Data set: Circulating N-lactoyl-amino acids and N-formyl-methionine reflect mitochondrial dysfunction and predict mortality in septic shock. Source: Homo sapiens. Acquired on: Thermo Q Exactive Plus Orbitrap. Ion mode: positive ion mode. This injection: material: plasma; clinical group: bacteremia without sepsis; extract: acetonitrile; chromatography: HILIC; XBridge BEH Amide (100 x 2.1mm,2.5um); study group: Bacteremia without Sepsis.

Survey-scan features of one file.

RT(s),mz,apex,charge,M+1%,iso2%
273,219.972,1.5e5,-,-,-
273,234.087,1.3e5,-,-,-
273,144.066,1.3e5,-,-,-
273,118.050,1.1e5,-,-,-
273,358.997,1.0e5,-,-,-
273,76.039,8.3e4,-,-,-
273,183.996,7.8e4,-,-,-
273,157.975,7.4e4,-,-,-
273,289.071,6.6e4,-,-,-
273,159.065,6.4e4,-,-,-
273,246.991,6.4e4,-,-,-
273,221.969,5.6e4,-,-,-
273,386.125,5.3e4,-,-,-
273,315.089,4.9e4,-,-,-
273,172.072,4.6e4,-,-,-
273,235.946,4.0e4,-,-,-
273,155.082,3.9e4,-,-,-
273,402.098,3.6e4,-,-,-
273,180.049,3.4e4,-,-,-
273,279.031,3.2e4,-,-,-
273,281.049,2.8e4,-,-,-
273,204.044,2.8e4,-,-,-
273,171.169,2.7e4,-,-,-
273,236.103,2.6e4,-,-,-
274,102.055,3.9e5,-,-,-
274,200.128,2.8e5,-,-,-
274,359.124,2.4e5,-,-,-
274,333.047,2.3e5,-,-,-
274,243.139,2.2e5,-,-,-
274,151.058,1.6e5,-,-,-
274,87.026,1.3e5,-,-,-
274,104.113,1.3e5,-,-,-
274,220.151,1.3e5,-,-,-
274,222.155,1.2e5,-,-,-
274,102.037,1.0e5,-,-,-
274,104.094,9.4e4,-,-,-
274,375.098,7.7e4,-,-,-
274,288.087,7.2e4,-,-,-
274,391.005,7.1e4,-,-,-
274,501.199,7.0e4,-,-,-
